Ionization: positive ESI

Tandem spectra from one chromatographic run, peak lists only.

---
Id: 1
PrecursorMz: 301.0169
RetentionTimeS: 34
MZ: [107.0645, 141.0190, 169.0543, 185.0814, 186.0889, 187.0925, 188.1424, 189.1231, 201.0707, 203.0597, 203.0846, 204.0518, 221.0582, 222.0620, 223.0569, 282.1537, 299.0959, 299.1537]
rel: [5, 5, 6, 18, 53, 19, 5, 5, 5, 6, 5, 5, 100, 15, 15, 6, 6, 7]

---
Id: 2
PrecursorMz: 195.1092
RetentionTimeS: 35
MZ: [89.0603, 90.0647, 96.0512, 102.0558, 107.0711, 109.0276, 120.0512, 123.0412, 133.0839, 134.0840, 135.0459, 135.0726, 136.0450, 177.0870, 177.1122, 182.0807, 184.0696, 186.0791]
rel: [100, 9, 8, 10, 9, 9, 14, 11, 38, 15, 19, 8, 8, 9, 26, 9, 9, 9]

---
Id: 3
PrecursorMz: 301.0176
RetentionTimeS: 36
MZ: [102.0907, 107.0692, 151.0099, 155.0502, 157.0787, 162.0810, 169.0638, 185.0812, 186.0900, 187.0925, 220.0661, 221.0575, 222.0615, 223.0205, 223.0562, 243.0632, 299.1457, 301.0185]
rel: [4, 4, 4, 4, 4, 4, 3, 17, 34, 9, 4, 100, 16, 5, 16, 5, 9, 20]

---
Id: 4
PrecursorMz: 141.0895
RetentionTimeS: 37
MZ: [81.0723, 95.0883, 97.0629, 98.0717, 98.9779, 99.0857, 107.0846, 112.9643, 113.0588, 113.0842, 118.0314, 122.0305, 123.0475, 123.0812, 124.0380, 125.0675, 131.0421, 141.0904]
rel: [4, 7, 100, 10, 4, 7, 5, 4, 13, 5, 7, 6, 7, 9, 11, 5, 6, 54]

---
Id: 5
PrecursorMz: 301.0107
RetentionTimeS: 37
MZ: [108.0685, 113.0644, 157.0793, 161.0899, 169.0615, 170.0603, 185.0816, 186.0883, 202.0055, 204.0310, 204.0879, 221.0584, 222.0595, 222.0816, 223.0554, 299.1021]
rel: [4, 3, 4, 3, 5, 3, 15, 30, 3, 8, 3, 100, 7, 6, 13, 3]

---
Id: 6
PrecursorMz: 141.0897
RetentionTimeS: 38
MZ: [94.0268, 95.0493, 95.0844, 96.9752, 97.0642, 109.0682, 112.0166, 112.0392, 113.0584, 114.0587, 123.0871, 124.0305, 125.0202, 141.0905]
rel: [4, 5, 22, 4, 100, 5, 7, 4, 10, 4, 7, 12, 6, 43]

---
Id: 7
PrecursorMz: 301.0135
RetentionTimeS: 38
MZ: [102.0935, 123.0434, 172.0609, 181.0481, 184.0727, 185.0376, 185.0789, 186.0893, 187.0954, 204.0422, 219.0428, 221.0590, 221.1616, 222.0669, 223.0580, 224.0751, 283.1583, 299.1525]
rel: [6, 5, 4, 8, 7, 4, 14, 76, 6, 5, 9, 100, 5, 7, 18, 5, 4, 7]

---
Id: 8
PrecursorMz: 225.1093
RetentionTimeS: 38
MZ: [87.0428, 111.0678, 118.0266, 132.0797, 153.0908, 161.0291, 164.9847, 170.0493, 178.0838, 179.0861, 182.0807, 183.1105, 201.0931, 205.0167, 206.0741, 206.1612, 209.1055, 225.1092]
rel: [6, 8, 9, 6, 6, 7, 8, 9, 9, 8, 6, 8, 11, 8, 16, 10, 8, 100]

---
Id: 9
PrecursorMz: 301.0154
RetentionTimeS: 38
MZ: [108.0692, 181.0448, 185.0808, 186.0879, 201.0383, 219.0444, 221.0588, 222.0615, 223.0551, 264.0961, 299.0654, 301.0156]
rel: [4, 3, 9, 42, 4, 6, 100, 10, 18, 4, 4, 12]

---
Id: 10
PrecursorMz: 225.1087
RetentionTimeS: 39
MZ: [112.9900, 123.0591, 132.0783, 134.0581, 138.0536, 151.0754, 161.0911, 162.0943, 167.0695, 172.0595, 179.0925, 190.1030, 191.0807, 206.0532, 208.0921, 209.1118, 213.2610, 225.1082]
rel: [5, 5, 5, 8, 6, 4, 4, 6, 5, 7, 5, 5, 6, 6, 8, 8, 5, 100]

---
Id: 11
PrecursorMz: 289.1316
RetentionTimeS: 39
MZ: [116.0629, 124.0451, 135.0474, 174.1067, 191.1372, 197.1449, 202.0571, 212.0699, 213.0718, 215.0549, 215.9695, 225.0900, 230.0830, 237.0742, 246.1591, 265.0384, 271.1119, 289.1298]
rel: [10, 8, 7, 10, 8, 7, 11, 18, 11, 10, 7, 7, 100, 8, 8, 8, 14, 100]

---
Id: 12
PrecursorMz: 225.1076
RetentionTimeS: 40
MZ: [87.0437, 102.0584, 125.0626, 135.0226, 136.9356, 148.9645, 167.1030, 179.0875, 182.0849, 189.0733, 191.0359, 192.0718, 195.0258, 206.0758, 213.0923, 216.0481, 223.0967, 225.1083]
rel: [5, 5, 6, 11, 7, 6, 5, 5, 6, 8, 5, 6, 6, 14, 7, 7, 6, 100]

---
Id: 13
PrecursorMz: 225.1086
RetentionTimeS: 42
MZ: [105.0809, 109.0282, 111.0824, 136.0788, 150.0203, 167.0819, 179.0624, 191.0875, 200.0517, 201.0410, 203.0704, 206.0773, 207.0593, 207.1029, 207.1341, 209.0034, 212.1057, 225.1085]
rel: [7, 5, 8, 5, 6, 7, 6, 5, 5, 7, 8, 19, 6, 8, 6, 6, 8, 100]

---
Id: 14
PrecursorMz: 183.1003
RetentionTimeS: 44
MZ: [82.0651, 85.0287, 85.0651, 96.9709, 97.0655, 98.0564, 109.0992, 123.0797, 132.9287, 139.1075, 141.0177, 142.9566, 143.9625, 146.0477, 159.9663, 165.0897, 166.0810, 183.0986]
rel: [6, 5, 7, 5, 6, 9, 5, 9, 5, 6, 5, 7, 8, 7, 9, 15, 6, 100]

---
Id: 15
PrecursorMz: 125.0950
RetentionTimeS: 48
MZ: [81.0683, 83.0490, 84.0506, 84.9597, 95.0477, 97.0639, 107.0733, 107.0888, 114.0416, 125.0952]
rel: [17, 16, 7, 16, 6, 6, 7, 9, 10, 100]

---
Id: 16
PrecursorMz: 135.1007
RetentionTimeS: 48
MZ: [78.9780, 78.9952, 89.0371, 89.0587, 91.0730, 116.9303, 117.0942, 135.1001]
rel: [5, 6, 10, 62, 7, 8, 22, 100]

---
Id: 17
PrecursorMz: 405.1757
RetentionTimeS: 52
MZ: [143.1052, 157.0962, 175.0592, 199.0662, 206.1297, 211.0975, 217.0758, 223.1303, 241.1411, 242.9902, 245.0675, 247.0848, 263.0778, 264.0844, 277.0955, 289.0598, 359.1759, 405.1797]
rel: [14, 11, 12, 11, 11, 12, 26, 41, 16, 12, 100, 9, 60, 11, 16, 11, 24, 15]

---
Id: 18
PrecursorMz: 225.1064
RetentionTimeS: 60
MZ: [97.0642, 103.0410, 111.0373, 121.0949, 123.0780, 125.0937, 126.0557, 149.0956, 151.0549, 159.0807, 165.0060, 167.0742, 168.0942, 173.0841, 189.0242, 205.0064, 209.1518, 225.1096]
rel: [6, 6, 8, 6, 6, 6, 6, 7, 7, 7, 7, 8, 7, 8, 7, 6, 9, 100]

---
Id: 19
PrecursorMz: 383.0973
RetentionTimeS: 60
MZ: [113.0595, 114.0887, 143.1044, 144.0557, 179.0346, 181.0867, 211.0990, 213.0932, 215.0936, 217.0740, 223.0896, 224.0939, 225.0732, 225.1099, 226.1130, 240.0211, 365.1301, 383.0999]
rel: [10, 10, 18, 9, 12, 31, 9, 9, 11, 11, 28, 9, 12, 100, 21, 9, 9, 65]

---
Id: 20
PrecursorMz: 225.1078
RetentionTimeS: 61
MZ: [93.0665, 111.0822, 114.0900, 121.0649, 123.0411, 124.0820, 139.0576, 145.0958, 179.0381, 185.0446, 191.0457, 191.1409, 195.1025, 205.0524, 205.0761, 207.0993, 209.1267, 225.1094]
rel: [6, 7, 4, 5, 6, 7, 7, 4, 4, 4, 5, 4, 6, 7, 5, 7, 4, 100]

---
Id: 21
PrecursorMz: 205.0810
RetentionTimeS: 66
MZ: [97.0657, 118.9395, 124.0760, 143.0766, 144.0501, 146.0595, 147.0416, 147.0850, 158.1158, 161.0887, 169.0854, 170.0603, 170.0934, 174.9835, 178.0933, 182.0297, 187.0967, 205.0813]
rel: [8, 6, 8, 8, 7, 8, 28, 13, 11, 7, 10, 6, 9, 6, 8, 8, 6, 100]

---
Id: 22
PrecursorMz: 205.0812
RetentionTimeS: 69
MZ: [95.0441, 97.0607, 116.9851, 119.0867, 147.0433, 148.0057, 157.0741, 160.0444, 164.0831, 169.0924, 180.0536, 187.0481, 187.1000, 187.9273, 188.0261, 203.0573, 205.0819]
rel: [5, 14, 8, 10, 5, 8, 10, 8, 6, 14, 8, 7, 7, 6, 6, 8, 100]

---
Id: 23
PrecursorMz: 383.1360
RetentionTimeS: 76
MZ: [137.0886, 141.0546, 165.0855, 181.0815, 183.0993, 207.0721, 220.0739, 221.0804, 223.0409, 223.0946, 224.1083, 225.1085, 245.0398, 281.1283, 303.0490, 366.4068, 367.1609, 383.1360]
rel: [6, 7, 9, 13, 11, 8, 9, 9, 17, 100, 8, 22, 7, 8, 8, 7, 7, 22]

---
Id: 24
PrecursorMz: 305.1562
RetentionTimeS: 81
MZ: [84.0811, 151.0383, 161.0558, 169.0648, 180.0619, 180.9807, 181.0452, 193.0478, 195.0291, 207.0075, 227.0720, 229.0901, 233.0747, 239.0493, 272.9306, 287.1636, 303.1426, 305.1562]
rel: [9, 11, 11, 7, 8, 8, 13, 8, 10, 10, 9, 7, 10, 9, 9, 8, 8, 100]

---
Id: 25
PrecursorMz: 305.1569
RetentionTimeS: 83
MZ: [116.0580, 137.0608, 168.9808, 169.0215, 175.0314, 188.0780, 195.0629, 198.0652, 233.0683, 239.1256, 244.0502, 245.0477, 258.0499, 271.0110, 272.0970, 298.1379, 303.1353, 305.1546]
rel: [5, 10, 5, 6, 7, 6, 7, 6, 5, 5, 6, 6, 7, 5, 7, 6, 12, 100]

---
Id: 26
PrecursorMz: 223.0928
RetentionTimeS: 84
MZ: [102.9807, 108.0864, 145.0704, 156.0189, 162.0529, 165.0925, 177.0933, 187.0775, 187.0990, 189.0940, 203.0448, 205.0853, 206.0889, 206.1208, 207.0981, 209.0959, 209.8371, 223.0935]
rel: [1, 1, 1, 1, 1, 1, 1, 1, 1, 1, 1, 2, 2, 1, 1, 1, 1, 100]

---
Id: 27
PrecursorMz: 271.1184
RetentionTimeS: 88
MZ: [139.0211, 145.0280, 159.0572, 165.0896, 175.0244, 184.0685, 186.0729, 195.0686, 209.0140, 209.0677, 212.0786, 225.9543, 228.1138, 235.1390, 237.1474, 245.1140, 249.0286, 271.1188]
rel: [7, 7, 6, 6, 7, 9, 13, 8, 7, 6, 10, 12, 6, 6, 10, 8, 7, 100]

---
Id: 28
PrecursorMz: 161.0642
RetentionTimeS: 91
MZ: [139.0518, 139.1628, 141.0791, 147.0467, 148.9774, 159.0590, 161.0635]
rel: [10, 6, 6, 11, 3, 4, 100]

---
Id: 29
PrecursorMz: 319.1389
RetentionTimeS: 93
MZ: [123.0786, 125.0928, 147.0531, 159.0572, 198.1068, 205.0391, 235.0005, 248.0258, 261.1298, 265.1424, 276.9615, 303.1412, 304.1443, 308.1089, 308.1299, 316.9151, 317.1162, 319.1371]
rel: [6, 10, 7, 6, 8, 9, 8, 7, 9, 8, 9, 19, 13, 7, 7, 5, 6, 100]

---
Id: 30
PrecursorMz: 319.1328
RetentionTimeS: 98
MZ: [85.0653, 86.0605, 86.0950, 151.0749, 189.0561, 201.7819, 207.0528, 209.0446, 233.0703, 261.1314, 264.1318, 267.2038, 297.9887, 301.1213, 303.1397, 317.1173, 317.1677, 317.2139]
rel: [67, 36, 44, 58, 56, 62, 38, 45, 45, 67, 38, 40, 47, 44, 100, 93, 56, 47]

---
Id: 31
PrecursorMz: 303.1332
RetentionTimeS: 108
MZ: [137.0586, 138.0623, 151.0394, 153.0697, 165.0683, 181.0649, 273.1167]
rel: [100, 16, 8, 3, 4, 4, 7]

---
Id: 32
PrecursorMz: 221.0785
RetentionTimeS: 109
MZ: [121.0756, 133.0622, 136.1117, 137.0545, 146.0975, 159.1039, 165.0214, 181.0494, 181.0771, 184.0706, 189.1161, 194.9894, 221.0784]
rel: [6, 5, 11, 5, 9, 6, 5, 7, 4, 9, 4, 7, 100]

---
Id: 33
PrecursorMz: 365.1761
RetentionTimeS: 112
MZ: [149.0937, 155.9743, 162.0317, 167.0706, 211.0942, 213.0431, 219.0689, 243.0441, 255.0485, 272.1088, 285.1576, 319.0861, 319.1136, 347.1705, 348.1673, 358.1531, 363.1683, 365.1767]
rel: [9, 9, 9, 31, 9, 9, 10, 9, 9, 10, 13, 14, 9, 63, 13, 11, 17, 100]

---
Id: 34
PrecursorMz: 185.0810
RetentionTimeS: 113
MZ: [96.0517, 101.0538, 123.0772, 124.0418, 124.1109, 125.0612, 127.0399, 137.0609, 140.0291, 145.9332, 151.0719, 153.0528, 154.0636, 155.0317, 169.0780, 170.0718, 179.9569, 185.0786]
rel: [4, 4, 11, 5, 4, 14, 12, 5, 4, 3, 4, 65, 37, 5, 9, 8, 4, 100]

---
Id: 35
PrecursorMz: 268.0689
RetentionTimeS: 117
MZ: [82.0361, 99.0521, 125.0660, 135.0895, 167.0747, 179.1035, 183.0699, 189.0936, 197.1174, 200.0291, 209.0774, 210.0374, 213.0557, 219.0302, 249.1290, 251.1123, 253.1678, 255.0834]
rel: [64, 52, 100, 54, 50, 62, 57, 46, 46, 50, 77, 59, 55, 46, 48, 59, 82, 66]

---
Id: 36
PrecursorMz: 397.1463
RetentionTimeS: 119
MZ: [155.0484, 167.0694, 183.0718, 193.0712, 197.1124, 202.0605, 223.0912, 234.0878, 240.1627, 242.0626, 249.1112, 283.1578, 287.0379, 329.0954, 363.1299, 395.1374, 395.1725, 397.1496]
rel: [5, 6, 6, 6, 5, 7, 6, 6, 6, 5, 6, 6, 5, 5, 9, 11, 9, 100]

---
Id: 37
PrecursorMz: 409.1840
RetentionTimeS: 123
MZ: [136.0623, 161.0572, 207.0517, 218.0967, 223.0707, 223.0929, 224.0958, 233.0691, 235.0855, 239.1229, 241.1389, 249.1085, 251.1200, 253.1407, 255.0781, 321.1213, 365.1473, 409.1795]
rel: [5, 5, 6, 4, 4, 7, 5, 7, 4, 5, 6, 6, 8, 4, 5, 5, 41, 100]

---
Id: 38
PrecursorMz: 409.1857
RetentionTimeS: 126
MZ: [89.0612, 125.0969, 137.0619, 158.9996, 187.1138, 209.0808, 213.1118, 223.0939, 250.1295, 265.0982, 278.1588, 333.1072, 365.1490, 391.1948, 392.1985, 405.4206, 407.1924, 409.1895]
rel: [5, 2, 2, 2, 2, 2, 2, 3, 2, 3, 4, 2, 2, 13, 2, 2, 8, 100]

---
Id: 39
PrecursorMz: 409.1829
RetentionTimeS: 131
MZ: [152.1144, 158.0408, 183.0634, 184.0660, 211.0927, 215.9794, 237.1020, 247.1057, 248.1274, 260.1343, 277.0381, 303.1010, 320.6530, 325.6520, 329.0980, 391.1952, 407.1904, 409.1841]
rel: [2, 2, 4, 3, 3, 2, 2, 2, 2, 3, 2, 2, 2, 2, 2, 7, 10, 100]

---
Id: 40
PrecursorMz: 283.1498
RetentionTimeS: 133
MZ: [130.0818, 148.0461, 151.0798, 152.1082, 190.0674, 192.1119, 205.1368, 207.0895, 223.1314, 234.0793, 247.1392, 263.1248, 265.1391, 266.1427, 267.1214, 267.1792, 281.1328, 283.1514]
rel: [3, 2, 3, 3, 3, 3, 4, 2, 2, 3, 5, 4, 14, 5, 3, 5, 11, 100]

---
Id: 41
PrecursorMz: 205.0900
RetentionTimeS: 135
MZ: [101.0584, 121.0916, 123.0834, 126.0439, 127.0994, 139.0530, 142.0939, 145.0172, 147.1140, 149.0938, 159.0314, 161.0622, 183.0774, 184.1550, 187.0975, 189.0457, 189.0743, 205.0890]
rel: [2, 3, 2, 2, 2, 4, 2, 5, 5, 5, 3, 11, 18, 2, 2, 3, 2, 100]

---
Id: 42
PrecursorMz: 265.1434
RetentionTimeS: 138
MZ: [85.0593, 101.0950, 111.0436, 149.0895, 155.1068, 159.1157, 175.0657, 187.1122, 189.0954, 193.0834, 197.0739, 201.1195, 209.1146, 216.0377, 244.0759, 247.1423, 249.1077, 265.1400]
rel: [14, 12, 19, 12, 19, 25, 17, 12, 15, 13, 12, 13, 11, 12, 20, 15, 35, 100]

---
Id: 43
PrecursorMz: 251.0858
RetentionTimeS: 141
MZ: [107.0679, 131.0486, 134.0475, 145.0642, 154.0076, 157.0158, 158.0714, 161.1111, 177.0165, 179.0434, 192.0773, 196.0763, 205.0354, 208.1362, 235.0928, 235.1310, 237.1794, 251.0865]
rel: [39, 32, 31, 76, 38, 33, 42, 39, 35, 32, 31, 43, 36, 38, 38, 36, 36, 100]

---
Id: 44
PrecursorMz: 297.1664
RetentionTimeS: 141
MZ: [119.0848, 135.1142, 149.0656, 174.0265, 178.0748, 181.0492, 184.0552, 185.0488, 191.1067, 203.0656, 211.0727, 235.1375, 245.1158, 278.1196, 279.0965, 279.1209, 295.1547, 297.1674]
rel: [7, 8, 9, 7, 6, 6, 8, 7, 6, 14, 10, 6, 9, 10, 7, 8, 7, 100]

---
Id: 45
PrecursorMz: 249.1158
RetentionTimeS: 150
MZ: [115.0533, 116.0576, 135.0520, 141.0661, 145.0171, 157.0615, 159.0593, 159.0822, 161.0630, 163.0287, 167.0668, 183.0802, 189.0363, 205.0894, 206.0871, 207.0584, 227.1016, 249.1141]
rel: [4, 4, 4, 4, 4, 4, 4, 6, 6, 9, 5, 6, 5, 13, 4, 5, 20, 100]

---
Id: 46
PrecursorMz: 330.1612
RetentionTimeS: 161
MZ: [137.0555, 151.0746, 155.1083, 167.0699, 189.0910, 225.0928, 233.0679, 253.1209, 255.0995, 257.0932, 286.1323, 287.1298, 293.1150, 308.1480, 311.1287, 312.1302, 313.1441, 330.1617]
rel: [10, 16, 8, 6, 7, 8, 7, 9, 14, 6, 7, 19, 7, 18, 17, 8, 12, 100]

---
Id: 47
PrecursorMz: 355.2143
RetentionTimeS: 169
MZ: [80.0532, 87.0434, 89.0587, 90.0622, 101.0604, 102.0671, 133.0840, 137.0593, 145.0849, 177.1120, 195.1225, 214.1321, 221.1365, 282.0929, 283.1770, 327.1958, 353.1982, 355.2125]
rel: [9, 16, 100, 10, 17, 8, 89, 13, 25, 38, 9, 8, 8, 13, 9, 9, 10, 8]

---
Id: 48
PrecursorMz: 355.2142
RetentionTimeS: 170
MZ: [87.0423, 89.0595, 90.0616, 101.0589, 133.0849, 145.0838, 155.0943, 161.1000, 177.1113, 192.1207, 195.1231, 233.1313, 239.1458, 282.0948, 291.0981, 295.1768, 353.1903, 355.2122]
rel: [7, 100, 6, 13, 76, 23, 6, 12, 28, 7, 9, 6, 8, 6, 13, 8, 9, 8]

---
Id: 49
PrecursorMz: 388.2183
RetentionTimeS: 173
MZ: [87.0452, 89.0593, 101.0581, 133.0845, 144.0768, 172.0917, 177.1129, 178.1168, 181.0935, 247.1358, 291.1554, 305.1564, 317.1542, 339.2077, 349.1839, 350.1838, 361.1827, 388.2169]
rel: [10, 100, 11, 69, 10, 6, 23, 10, 12, 8, 9, 19, 19, 6, 24, 8, 22, 17]

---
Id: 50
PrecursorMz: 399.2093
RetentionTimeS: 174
MZ: [89.0584, 97.0639, 133.0846, 167.0696, 205.0851, 211.0924, 217.0844, 219.0906, 251.1116, 308.1038, 315.0856, 330.1075, 351.1175, 383.1519, 388.2306, 396.7036, 397.2053, 399.2089]
rel: [3, 2, 4, 5, 2, 11, 9, 2, 2, 2, 4, 4, 2, 7, 2, 27, 8, 100]

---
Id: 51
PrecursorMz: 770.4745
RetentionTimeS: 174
MZ: [87.0416, 89.0587, 101.0611, 133.0827, 167.0655, 175.0952, 177.1116, 178.1184, 199.1075, 233.1364, 393.1901, 396.6985, 401.1354, 753.4446, 754.4451, 755.4502, 767.3625, 770.4749]
rel: [4, 22, 2, 15, 3, 2, 23, 2, 2, 2, 3, 2, 2, 34, 13, 2, 3, 100]

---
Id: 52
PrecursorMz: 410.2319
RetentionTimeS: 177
MZ: [89.0587, 101.0584, 133.0843, 145.0867, 166.0906, 177.1115, 188.1030, 203.1063, 221.1396, 247.1385, 261.1333, 305.1530, 349.1838, 361.1803, 393.2112, 399.2379, 405.2101, 410.2260]
rel: [100, 8, 67, 9, 10, 23, 6, 6, 6, 7, 12, 10, 14, 7, 21, 6, 24, 13]

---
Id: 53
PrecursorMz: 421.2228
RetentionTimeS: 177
MZ: [89.0582, 145.0640, 167.0703, 173.0583, 190.0608, 205.0847, 206.0874, 217.0844, 235.0959, 265.1073, 330.1105, 383.1487, 401.1619, 410.2362, 418.2145, 418.7159, 419.2146, 421.2225]
rel: [4, 2, 7, 9, 4, 13, 3, 6, 6, 6, 3, 3, 3, 4, 2, 25, 10, 100]

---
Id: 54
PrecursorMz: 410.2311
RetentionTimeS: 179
MZ: [89.0584, 101.0576, 133.0846, 134.0900, 144.0759, 166.0875, 177.1102, 188.1038, 203.1081, 216.1171, 225.1179, 258.1590, 283.1722, 305.1613, 349.1798, 366.2024, 393.2106, 408.1648]
rel: [100, 18, 91, 16, 14, 14, 31, 14, 12, 16, 36, 12, 14, 20, 21, 11, 25, 11]

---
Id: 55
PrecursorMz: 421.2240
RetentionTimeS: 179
MZ: [89.0590, 101.0577, 133.0848, 145.0841, 167.0694, 173.0601, 177.1112, 205.0859, 214.1309, 217.0858, 221.1387, 235.0957, 265.1048, 283.1753, 327.2007, 401.1605, 418.7148, 421.2229]
rel: [100, 11, 79, 7, 12, 15, 34, 27, 9, 16, 7, 11, 11, 10, 8, 7, 11, 89]

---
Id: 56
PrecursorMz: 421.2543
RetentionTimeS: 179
MZ: [87.0423, 89.0588, 101.0590, 133.0851, 134.0892, 145.0851, 161.0976, 173.0587, 177.1115, 189.1110, 192.1159, 205.0842, 217.0858, 221.1376, 236.1433, 239.1465, 283.1731, 327.2001]
rel: [10, 94, 15, 100, 10, 14, 6, 7, 45, 8, 6, 14, 10, 9, 7, 9, 7, 8]

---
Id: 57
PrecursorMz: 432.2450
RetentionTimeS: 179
MZ: [89.0587, 101.0589, 133.0851, 145.0852, 172.0905, 177.1111, 188.1013, 194.1044, 217.1022, 225.1202, 247.1349, 305.1546, 349.1825, 361.1853, 393.2088, 405.2111, 421.2546, 432.2419]
rel: [100, 13, 86, 8, 7, 28, 9, 7, 10, 11, 11, 13, 16, 12, 29, 18, 11, 10]

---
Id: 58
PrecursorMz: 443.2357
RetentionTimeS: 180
MZ: [89.0592, 133.0854, 145.0845, 177.1107, 233.0711, 305.1619, 361.1791, 393.2094, 418.2193, 418.7160, 432.2454, 432.7486, 437.2362, 440.2283, 440.7279, 441.2297, 441.7351, 443.2355]
rel: [7, 4, 1, 1, 1, 1, 1, 2, 1, 2, 5, 3, 2, 6, 18, 5, 1, 100]

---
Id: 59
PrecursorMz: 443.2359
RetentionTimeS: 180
MZ: [89.0587, 133.0824, 207.0500, 225.1181, 349.1841, 361.1883, 393.2099, 405.2084, 410.2322, 418.7194, 432.2435, 432.7470, 437.2348, 440.2287, 440.7285, 441.2290, 441.7318, 443.2351]
rel: [5, 4, 1, 1, 1, 1, 1, 1, 1, 1, 4, 1, 2, 6, 16, 6, 2, 100]

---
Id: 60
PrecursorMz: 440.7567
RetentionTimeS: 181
MZ: [89.0585, 133.0850, 166.0880, 172.0909, 177.1107, 210.1151, 247.1348, 269.1478, 291.1588, 305.1544, 313.1713, 349.1834, 393.2112, 418.2190, 421.2592, 432.2422, 432.7458, 437.2400]
rel: [69, 70, 13, 19, 32, 15, 15, 18, 18, 14, 13, 20, 25, 14, 20, 100, 34, 21]
